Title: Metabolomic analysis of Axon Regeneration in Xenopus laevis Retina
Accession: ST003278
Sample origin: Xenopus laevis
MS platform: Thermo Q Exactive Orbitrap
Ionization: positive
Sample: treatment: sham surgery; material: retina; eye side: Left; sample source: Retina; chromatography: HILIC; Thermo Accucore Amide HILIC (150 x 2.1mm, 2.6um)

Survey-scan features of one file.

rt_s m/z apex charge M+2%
137 275.138 1.6e5 - -
137 184.169 1.6e5 - -
137 342.336 1.6e5 - -
137 511.084 1.6e5 - -
137 468.388 1.6e5 - -
137 143.118 1.6e5 - -
137 415.302 1.5e5 - -
137 838.537 1.5e5 1 -
137 429.318 1.5e5 - -
137 479.358 1.5e5 - -
137 424.362 1.5e5 - -
137 294.278 1.5e5 - -
137 197.164 1.5e5 - -
137 454.373 1.5e5 - -
137 176.139 1.5e5 - -
137 162.127 1.5e5 - -
137 635.412 1.5e5 - -
137 104.105 1.4e5 - -
137 410.347 1.4e5 - -
137 194.128 1.4e5 - -
137 116.144 1.4e5 - -
137 157.170 1.4e5 - -
137 531.386 1.4e5 - -
137 216.195 1.4e5 - -
137 394.352 1.4e5 - -
137 123.055 1.4e5 - -
137 240.180 1.4e5 - -
137 388.393 1.3e5 - -
137 440.357 1.3e5 - -
137 614.482 1.3e5 - -
137 230.165 1.3e5 - -
137 796.540 1.3e5 - -
137 340.393 1.3e5 - -
137 399.307 1.3e5 - -
137 270.315 1.3e5 - -
137 242.117 1.3e5 - -
137 434.312 1.3e5 - -
137 414.335 1.3e5 - -
137 342.101 1.3e5 - -
137 542.425 1.2e5 - -
137 129.139 1.2e5 - -
137 181.133 1.2e5 - -
137 519.328 1.2e5 - -
137 473.344 1.2e5 - -
137 330.227 1.2e5 - -
137 376.356 1.2e5 - -
137 214.216 1.2e5 - -
137 328.320 1.2e5 - -
137 330.199 1.2e5 - -
137 286.310 1.2e5 - -
137 151.123 1.2e5 - -
137 713.420 1.2e5 - -
137 414.214 1.2e5 - -
137 277.077 1.2e5 - -
137 556.441 1.2e5 1 -
137 169.170 1.2e5 - -
137 176.143 1.2e5 - -
137 528.409 1.2e5 - -
137 91.055 1.2e5 - -
137 155.118 1.1e5 - -
137 242.247 1.1e5 - -
137 199.162 1.1e5 - -
137 158.964 1.1e5 - -
137 489.318 1.1e5 - -
137 128.143 1.1e5 - -
137 292.247 1.1e5 - -
137 207.112 1.1e5 - -
137 227.121 1.1e5 - -
137 577.370 1.1e5 - -
137 465.260 1.1e5 - -
137 600.467 1.1e5 - -
137 178.122 1.1e5 - -
137 197.128 1.1e5 - -
137 104.135 1.1e5 - -
137 310.273 1.1e5 - -
137 242.211 1.1e5 - -
137 131.118 1.1e5 - -
137 445.312 1.0e5 - -
137 521.335 1.0e5 - -
137 154.097 1.0e5 - -
137 179.154 1.0e5 - -
137 203.154 1.0e5 - -
137 194.154 1.0e5 - -
137 326.253 1.0e5 - -
137 130.123 9.9e4 - -
137 401.286 9.9e4 - -
137 817.469 9.9e4 - -
137 351.200 9.8e4 - -
137 396.331 9.7e4 - -
137 289.140 9.7e4 - -
137 299.121 9.7e4 - -
137 375.195 9.5e4 - -
137 586.451 9.4e4 - -
137 285.290 9.3e4 - -
137 213.138 9.3e4 - -
137 115.123 9.3e4 - -
137 239.148 9.2e4 - -
137 184.171 9.2e4 - -
137 296.242 9.1e4 - -
137 440.409 9.0e4 - -
137 213.105 8.8e4 - -
137 503.354 8.8e4 - -
137 173.128 8.8e4 - -
137 230.211 8.6e4 - -
137 380.336 8.5e4 - -
137 449.347 8.5e4 - -
138 360.237 6.3e5 1 6
138 476.305 4.8e5 - -
138 564.358 3.6e5 1 -
138 126.128 3.6e5 1 -
138 652.410 3.4e5 1 -
138 393.208 3.1e5 - -
138 437.235 2.9e5 1 -
138 430.242 2.8e5 - -
138 336.236 2.7e5 - -
138 481.261 2.3e5 1 -
138 581.365 2.3e5 1 -
138 525.287 2.1e5 - -
138 447.263 2.0e5 1 -
138 625.391 1.9e5 1 -
138 657.365 1.9e5 1 -
138 268.211 1.8e5 - -
138 696.436 1.7e5 1 -
138 613.339 1.6e5 1 -
138 569.313 1.6e5 1 -
138 512.414 1.5e5 - -
138 104.110 1.4e5 - -
138 484.383 1.2e5 - -
138 701.391 1.1e5 - -
138 374.261 1.1e5 - -
138 713.443 1.1e5 - -
138 389.256 9.6e4 - -
148 118.123 2.6e5 - -
148 87.100 2.0e5 - -
148 87.092 1.4e5 - -
148 95.061 1.3e5 - -
148 121.016 1.2e5 - -
148 94.065 8.9e4 - -
148 81.988 8.7e4 - -
150 146.117 9.0e5 1 -
150 304.299 8.3e5 1 -
150 144.982 8.1e5 - -
150 125.107 7.9e5 - -
150 353.144 7.9e5 1 -
150 360.361 7.7e5 1 -
150 263.088 7.6e5 1 -
150 324.150 6.8e5 1 -
150 97.076 6.2e5 1 -
150 132.102 6.1e5 1 -
150 282.315 5.8e5 1 -
150 202.180 5.2e5 1 -
150 300.325 5.1e5 1 -
150 141.102 5.0e5 1 -
150 352.181 4.9e5 1 -
150 186.148 4.9e5 1 -
150 256.299 4.8e5 1 -
150 167.154 4.7e5 1 -
150 336.236 4.6e5 - -
150 217.104 4.2e5 - -
150 182.128 4.1e5 - -
150 141.138 4.1e5 1 -
150 133.076 4.0e5 - -
150 272.185 4.0e5 1 -
150 272.258 3.6e5 1 -
150 359.222 3.5e5 - -
150 146.980 3.5e5 - -
150 130.159 3.5e5 - -
150 277.113 3.3e5 1 -
150 346.221 3.2e5 1 -
150 169.133 3.1e5 - -
150 532.383 3.1e5 - -
150 346.309 2.9e5 1 -
150 389.177 2.9e5 1 -
150 195.149 2.9e5 - -
150 214.181 2.9e5 - -
150 178.134 2.6e5 - -
150 180.138 2.6e5 - -
150 100.112 2.5e5 - -
150 432.279 2.4e5 - -
150 527.310 2.4e5 1 -
150 488.357 2.3e5 1 -
150 193.133 2.2e5 - -
150 296.294 2.2e5 1 -
150 188.164 2.1e5 - -
150 129.102 2.0e5 - -
150 85.076 2.0e5 - -
150 127.123 1.8e5 - -
150 371.091 1.7e5 1 -
150 375.196 1.7e5 - -
150 228.232 1.7e5 - -
150 308.242 1.7e5 - -
150 375.161 1.6e5 1 -
150 215.125 1.6e5 - -
150 641.364 1.6e5 1 16
150 251.185 1.6e5 - -
150 195.122 1.6e5 - -
150 387.086 1.6e5 1 -
150 268.211 1.6e5 - -
150 131.118 1.5e5 - -
150 81.045 1.5e5 - -
150 181.133 1.4e5 - -
150 495.089 1.4e5 1 -
150 349.182 1.4e5 1 -
150 136.112 1.3e5 - -
150 165.138 1.3e5 - -
150 331.208 1.3e5 - -
150 123.079 1.2e5 - -
150 184.169 1.2e5 - -
150 156.042 1.2e5 - -
150 314.305 1.1e5 - -
150 209.164 1.1e5 - -
150 313.198 1.1e5 - -
150 228.101 1.1e5 - -
150 405.052 1.1e5 - -
150 836.520 1.0e5 1 -
150 449.339 1.0e5 - -
150 296.242 1.0e5 - -
150 147.091 1.0e5 - -
150 132.003 9.9e4 - -
150 330.311 9.9e4 - -
150 482.404 9.7e4 - -
150 230.165 9.7e4 - -
150 114.104 9.5e4 - -
150 301.074 9.5e4 - -
150 473.263 9.5e4 1 -
150 453.208 9.4e4 - -
150 250.201 9.2e4 - -
150 351.200 9.1e4 - -
150 160.133 9.0e4 - -
150 155.154 8.8e4 - -
153 182.103 5.4e5 - -
153 391.192 4.9e5 1 -
153 337.245 3.6e5 - -
153 273.167 3.6e5 1 -
153 175.001 3.4e5 - -
153 198.097 2.9e5 - -
153 118.086 2.8e5 - -
153 180.059 2.0e5 - -
153 261.130 2.0e5 - -
153 224.175 1.9e5 - -
153 196.144 1.9e5 - -
153 279.083 1.7e5 1 24
153 200.054 1.6e5 - -
153 240.180 1.6e5 - -
153 553.312 1.4e5 1 -
153 597.338 1.4e5 1 -
153 312.289 1.3e5 - -
153 365.156 1.2e5 - -
153 460.268 1.2e5 - -
153 685.390 1.2e5 1 -
153 116.107 1.1e5 - -
153 278.066 1.1e5 2 -
153 160.075 1.1e5 - -
153 158.154 1.1e5 - -
153 483.164 1.1e5 1 -
153 233.078 1.0e5 - -
153 270.278 1.0e5 - -
153 327.133 1.0e5 - -
153 194.128 9.7e4 - -
153 409.182 9.6e4 - -
153 393.285 9.5e4 - -
153 321.130 9.4e4 1 -
153 114.128 9.3e4 - -
153 284.206 9.0e4 - -
153 220.090 9.0e4 - -
153 421.316 9.0e4 - -
153 277.104 8.7e4 - -
153 342.101 8.6e4 - -
153 140.068 8.6e4 - -
153 263.138 8.5e4 - -
161 146.117 7.3e5 1 5
161 298.310 7.1e5 1 -
161 132.102 5.8e5 - -
161 126.128 5.7e5 - -
161 304.299 5.2e5 1 -
161 168.113 5.0e5 1 -
161 205.079 4.6e5 1 -
161 159.027 4.3e5 - -
161 144.982 4.2e5 - -
161 282.315 4.2e5 1 -
161 167.154 3.8e5 1 -
161 300.325 3.5e5 1 -
161 141.102 3.5e5 - -
161 256.299 3.4e5 1 -
161 217.104 2.8e5 - -
161 273.166 2.5e5 - -
161 186.148 2.2e5 - -
161 146.980 1.9e5 - -
161 118.086 1.8e5 - -
161 169.133 1.8e5 - -
161 133.076 1.6e5 - -
161 359.222 1.6e5 - -
161 296.294 1.5e5 - -
161 346.309 1.5e5 - -
161 261.130 1.5e5 - -
161 118.123 1.4e5 - -
161 196.144 1.4e5 - -
161 127.123 1.3e5 - -
161 144.138 1.3e5 - -
161 129.102 1.1e5 - -
161 198.097 1.1e5 - -
161 188.164 1.1e5 - -
161 116.107 1.0e5 - -
161 312.289 9.7e4 - -
161 278.066 9.2e4 - -
161 251.185 8.7e4 - -
161 158.154 8.6e4 - -
164 102.092 8.9e5 - -
164 88.112 7.4e5 - -
164 83.061 6.7e5 - -
164 105.111 5.4e5 - -
164 79.990 4.4e5 - -
164 154.072 3.3e5 - -
164 178.072 1.9e5 1 -
164 87.100 1.4e5 - -
164 95.061 1.0e5 - -
169 79.990 2.2e5 - -
171 175.001 7.7e5 - -
171 124.087 6.5e5 - -
171 130.159 6.5e5 - -
171 200.166 6.1e5 - -
171 95.061 5.7e5 - -
171 118.123 5.5e5 - -
171 195.099 5.5e5 - -
171 153.138 5.3e5 - -
171 196.144 5.2e5 - -
171 169.133 5.2e5 - -
171 186.149 5.1e5 1 -
171 118.086 4.8e5 - -
171 133.076 4.5e5 - -
171 116.107 4.3e5 - -
171 106.065 4.3e5 - -
171 129.102 4.1e5 - -
171 127.123 4.0e5 - -
171 87.092 4.0e5 - -
171 123.079 3.8e5 - -
171 202.180 3.7e5 - -
171 216.195 3.7e5 - -
171 144.138 3.5e5 - -
171 359.222 3.5e5 - -
171 103.095 3.4e5 - -
171 193.133 3.4e5 - -
171 81.045 3.4e5 - -
171 251.185 3.3e5 - -
171 99.092 3.3e5 - -
171 94.066 3.1e5 - -
171 346.221 3.0e5 - -
171 188.164 2.9e5 - -
171 89.116 2.9e5 - -
171 278.067 2.7e5 - -
171 336.236 2.7e5 - -
171 180.059 2.4e5 - -
171 101.108 2.2e5 - -
171 215.125 2.1e5 - -
171 301.075 2.1e5 - -
171 136.112 2.1e5 - -
171 131.118 2.0e5 - -
171 195.122 2.0e5 - -
171 108.081 2.0e5 - -
171 109.076 2.0e5 - -
171 116.143 2.0e5 - -
171 160.133 2.0e5 - -
171 119.118 2.0e5 - -
171 165.138 1.9e5 - -
171 195.149 1.9e5 - -
171 103.125 1.8e5 - -
171 122.096 1.6e5 - -
171 178.134 1.6e5 - -
171 173.128 1.6e5 - -
171 430.243 1.5e5 - -
171 176.139 1.5e5 - -
171 158.129 1.4e5 - -
171 273.084 1.4e5 - -
171 155.154 1.4e5 - -
171 157.170 1.4e5 - -
171 123.092 1.4e5 - -
171 180.138 1.3e5 - -
171 327.133 1.3e5 - -
171 220.090 1.3e5 - -
171 108.058 1.2e5 - -
171 143.118 1.2e5 - -
171 278.117 1.2e5 - -
171 156.042 1.2e5 - -
171 173.107 1.2e5 - -
171 360.237 1.2e5 - -
171 228.101 1.1e5 - -
171 117.102 1.1e5 - -
171 203.175 1.1e5 - -
171 140.068 1.1e5 - -
171 138.043 1.1e5 - -
171 270.315 1.1e5 - -
171 291.216 1.1e5 - -
171 200.201 1.1e5 - -
171 106.086 1.0e5 - -
171 473.264 1.0e5 - -
171 642.368 1.0e5 - -
171 184.169 9.9e4 - -
171 554.316 9.9e4 - -
171 90.092 9.8e4 - -
171 297.297 9.5e4 - -
